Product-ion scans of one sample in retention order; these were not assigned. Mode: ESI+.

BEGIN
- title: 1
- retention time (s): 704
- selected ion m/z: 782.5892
[184.0726,100]
[185.0732,10]
[264.2697,10]
[644.5911,9]
[645.6041,9]
[782.5873,6]
[223.0914,5]
[226.9484,5]
[293.1399,5]
[604.6150,5]
[385.1856,4]
END

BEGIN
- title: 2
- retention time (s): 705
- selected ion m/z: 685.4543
[226.9612,100]
[237.1094,98]
[361.1662,97]
[683.6508,92]
[209.0771,88]
[683.4137,80]
[251.1221,76]
[307.1470,66]
END

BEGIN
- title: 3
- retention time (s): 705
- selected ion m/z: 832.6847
[771.4986,100]
[647.5007,93]
[830.5764,76]
[146.9786,74]
[648.4965,55]
[775.5398,41]
[184.0713,40]
[226.9489,30]
[483.2495,30]
[161.0177,27]
[626.5348,26]
[651.5549,24]
[184.9777,23]
END

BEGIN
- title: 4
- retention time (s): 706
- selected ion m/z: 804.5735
[621.4860,100]
[184.0706,83]
[745.4794,75]
[146.9811,39]
[622.4954,36]
[746.4866,36]
[226.9545,15]
[623.4794,15]
[670.6161,14]
[314.0661,14]
[599.5092,14]
[600.5101,14]
[625.5185,14]
[749.5249,13]
END

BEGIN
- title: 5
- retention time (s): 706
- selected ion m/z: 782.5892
[184.0719,100]
[264.2661,18]
[644.5932,16]
[604.6114,12]
[185.0735,10]
[767.6656,7]
[779.4462,6]
[124.0880,5]
[721.5093,5]
[237.1081,5]
[86.0975,5]
[107.9708,4]
[605.5972,4]
[453.1946,4]
END

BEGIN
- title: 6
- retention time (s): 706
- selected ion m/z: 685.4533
[683.6149,100]
[195.0633,79]
[683.4445,72]
[252.8753,71]
[357.1518,66]
[360.1645,64]
END

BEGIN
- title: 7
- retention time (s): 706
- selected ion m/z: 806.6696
[184.0712,100]
[804.5516,53]
[621.4959,39]
[745.4745,33]
[746.4683,22]
[146.9811,15]
[185.0780,12]
[622.5079,12]
[264.2681,10]
[622.4807,10]
[670.6262,10]
[547.2568,8]
[749.5189,7]
[599.5002,7]
END

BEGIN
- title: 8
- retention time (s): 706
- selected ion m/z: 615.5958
[613.3480,100]
[123.0430,79]
[166.0573,78]
[557.4151,78]
[239.1284,67]
[90.9771,65]
[177.0921,62]
[295.1559,56]
END

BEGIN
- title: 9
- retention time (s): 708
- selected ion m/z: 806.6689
[184.0718,100]
[804.5532,68]
[621.4836,55]
[745.4831,54]
[146.9825,23]
[622.4914,20]
[746.4756,16]
[623.4990,15]
[630.6166,13]
[749.5170,11]
[803.5836,10]
[670.6060,9]
[625.5143,9]
[104.1072,8]
END

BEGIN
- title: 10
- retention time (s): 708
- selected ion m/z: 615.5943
[123.0394,100]
[557.3279,52]
[613.3267,51]
[549.3361,47]
END

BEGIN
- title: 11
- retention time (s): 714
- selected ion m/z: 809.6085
[184.0725,100]
[805.5574,13]
[622.4905,12]
[806.6492,12]
[226.9486,8]
[146.9811,8]
[625.5236,8]
[807.6552,7]
[750.5102,5]
[216.9217,5]
[807.5796,5]
[746.4733,5]
[443.2569,5]
[806.5925,4]
END

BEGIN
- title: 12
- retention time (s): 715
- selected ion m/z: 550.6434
[158.9622,100]
[90.9777,90]
[548.3466,81]
[123.0391,74]
[381.1886,69]
[237.1070,67]
[80.9470,63]
[307.1507,62]
[155.0647,60]
[547.3593,60]
END

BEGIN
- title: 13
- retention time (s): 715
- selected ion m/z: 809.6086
[184.0725,100]
[805.5536,14]
[146.9806,10]
[807.6535,10]
[749.5167,8]
[746.4604,8]
[806.5558,8]
[622.4934,7]
[625.5123,6]
[807.5475,5]
[753.4675,5]
[750.5047,5]
[670.6163,5]
[181.0827,4]
END

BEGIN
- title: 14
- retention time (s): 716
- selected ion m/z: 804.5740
[184.0727,100]
[621.4822,61]
[146.9807,43]
[745.4808,35]
[622.4884,35]
[746.4777,17]
[86.0969,16]
[599.5032,16]
[749.5165,15]
[226.9501,11]
[313.2741,9]
[625.5214,9]
[623.5048,6]
[505.2191,6]
END

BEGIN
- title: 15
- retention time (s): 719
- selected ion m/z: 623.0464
[540.0067,100]
[477.9866,40]
[475.9857,29]
[393.9712,26]
[558.0215,16]
[264.2713,12]
[158.9652,12]
[425.2132,11]
[123.0396,11]
[226.9480,11]
[419.2516,11]
[457.9871,10]
[148.9814,10]
[621.4279,10]
END

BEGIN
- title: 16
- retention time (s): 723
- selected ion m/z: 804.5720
[184.0726,100]
[621.4836,38]
[745.4788,30]
[622.4917,16]
[146.9805,15]
[746.4868,14]
[599.5030,7]
[747.4866,7]
[625.5161,6]
[600.5071,5]
[623.4952,5]
[749.5127,4]
[226.9495,4]
END

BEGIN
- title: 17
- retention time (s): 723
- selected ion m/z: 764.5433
[623.5014,100]
[184.0724,80]
[624.5045,48]
[627.5317,36]
[185.0733,13]
[628.5394,11]
[120.9650,10]
[90.9764,10]
[762.5151,9]
[218.9169,9]
[123.0426,9]
[216.9229,9]
[226.9501,9]
[164.0068,9]
END

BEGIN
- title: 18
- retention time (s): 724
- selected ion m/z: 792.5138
[184.0721,100]
[649.5221,25]
[650.5208,19]
[790.5452,17]
[185.0756,15]
[788.5173,11]
[164.0082,9]
[226.9508,7]
[186.0727,6]
[654.5541,5]
[747.4937,5]
[790.6160,5]
[341.3027,5]
[789.5267,5]
END

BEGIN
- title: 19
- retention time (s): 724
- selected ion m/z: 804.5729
[184.0723,100]
[621.4865,27]
[745.4820,26]
[746.4805,13]
[146.9795,10]
[185.0751,9]
[622.4852,9]
[749.5082,5]
[86.0957,5]
[748.5659,4]
[623.4891,4]
END

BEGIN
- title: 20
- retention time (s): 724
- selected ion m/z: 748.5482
[359.2582,100]
[390.2770,39]
[184.0724,34]
[360.2633,30]
[607.5126,27]
[604.5365,18]
[603.5350,16]
[608.5100,15]
[389.3068,14]
[361.2674,13]
[702.4631,11]
[121.0984,10]
[95.0850,8]
[133.1016,8]
END

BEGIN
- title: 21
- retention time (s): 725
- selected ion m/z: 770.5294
[184.0725,100]
[727.4677,90]
[627.5327,89]
[164.0070,76]
[628.5394,49]
[629.4951,47]
[728.4776,38]
[341.3079,30]
[767.4780,26]
[607.5054,24]
[630.4899,19]
[120.9675,18]
[461.2139,17]
[768.4880,13]
END

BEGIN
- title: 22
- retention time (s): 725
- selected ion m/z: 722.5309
[359.2572,100]
[184.0722,49]
[360.2618,41]
[279.2669,24]
[578.5226,22]
[364.2604,21]
[685.4357,19]
[226.9522,15]
[664.4595,15]
[109.0982,14]
[579.5308,14]
[107.0852,13]
[266.2857,12]
[147.1132,11]
END

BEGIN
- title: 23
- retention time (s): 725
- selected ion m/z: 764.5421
[623.5076,100]
[184.0714,68]
[624.5080,50]
[627.5334,35]
[164.0072,20]
[625.5077,15]
[185.0758,14]
[762.4928,13]
[628.5409,10]
[727.4661,9]
[95.0823,7]
[120.9647,7]
[341.3030,7]
[724.4882,6]
END

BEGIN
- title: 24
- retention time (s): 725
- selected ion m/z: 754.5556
[184.0725,100]
[389.3077,20]
[695.4586,18]
[571.4692,17]
[146.9801,13]
[572.4719,12]
[337.2756,9]
[390.3016,8]
[549.4903,8]
[364.2569,7]
[550.4962,6]
[185.0742,6]
[226.9494,6]
[696.4636,6]
END

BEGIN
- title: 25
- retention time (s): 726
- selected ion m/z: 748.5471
[359.2572,100]
[184.0724,40]
[360.2613,31]
[390.2748,28]
[608.5125,25]
[604.5380,22]
[607.5074,21]
[603.5360,16]
[361.2687,10]
[389.3049,9]
[702.4535,9]
[201.1643,9]
[105.0689,8]
[133.0993,8]
END

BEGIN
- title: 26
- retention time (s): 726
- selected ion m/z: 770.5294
[184.0722,100]
[627.5362,66]
[164.0079,59]
[727.4667,43]
[341.3070,38]
[628.5353,35]
[728.4755,21]
[120.9654,20]
[629.4932,19]
[203.1764,14]
[630.4972,13]
[226.9464,9]
[185.0761,9]
[461.2101,8]
END

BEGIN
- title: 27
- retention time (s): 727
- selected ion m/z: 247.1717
[124.0856,100]
[148.0855,21]
[107.0592,12]
[125.0896,7]
[83.0598,6]
[66.0346,6]
[165.1120,5]
END

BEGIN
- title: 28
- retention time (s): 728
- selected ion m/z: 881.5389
[283.0194,100]
[621.4840,24]
[809.6478,20]
[226.9502,20]
[810.6567,16]
[472.9020,15]
[599.4977,13]
[336.9267,12]
[622.4877,11]
[810.5854,11]
[404.9147,11]
[184.0721,10]
[809.5823,9]
[313.2744,8]
END

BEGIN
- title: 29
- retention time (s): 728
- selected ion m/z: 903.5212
[430.9129,100]
[835.6631,90]
[226.9500,86]
[362.9265,71]
[834.5973,62]
[286.9884,60]
[836.6734,54]
[498.8988,38]
[835.6123,35]
[776.5929,30]
[634.8715,28]
[566.8891,23]
[702.8724,22]
[283.0154,19]
END

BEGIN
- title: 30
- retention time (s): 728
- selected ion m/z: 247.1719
[124.0861,100]
[148.0862,17]
[107.0596,12]
[83.0599,8]
[125.0883,5]
[165.1120,4]
END

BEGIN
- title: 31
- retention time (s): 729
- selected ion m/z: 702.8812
[226.9504,100]
[184.0718,28]
[362.9245,18]
[158.9626,14]
[294.9371,9]
[90.9743,8]
[430.9122,8]
[227.9546,5]
END

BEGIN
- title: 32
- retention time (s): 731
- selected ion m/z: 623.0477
[540.0065,100]
[477.9874,42]
[558.0148,30]
[455.9859,21]
[475.9943,17]
[393.9701,16]
[415.9713,13]
[541.0029,8]
[413.9741,7]
[329.9519,7]
[373.9642,6]
[457.9847,6]
END

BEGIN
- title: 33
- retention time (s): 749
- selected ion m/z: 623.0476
[540.0059,100]
[477.9886,37]
[558.0172,29]
[475.9930,18]
[455.9859,17]
[393.9681,17]
[415.9703,14]
[541.0064,9]
[413.9788,8]
[351.9609,6]
[478.9857,5]
[331.9523,5]
END

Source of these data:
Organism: Homo sapiens
Mass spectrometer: maXis
Study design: Stool and serum metabolomes of patients with inflammatory bowel disease (Crohn's disease, ulcerative colitis) and healthy controls were profiled by untargeted LC-MS/MS. The design compares disease groups and sample types to find molecular signatures of Crohn's disease location and severity.
Preparation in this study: Stool extracted overnight at 4 C in 70% methanol with sulfamethoxazole standard, diluted 1:4; Kinetex C18 UPLC, Bruker maxis qTOF, positive mode, data-dependent MS2.
Sample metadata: clinical group: inflammatory bowel disease; material: blood serum
Dataset: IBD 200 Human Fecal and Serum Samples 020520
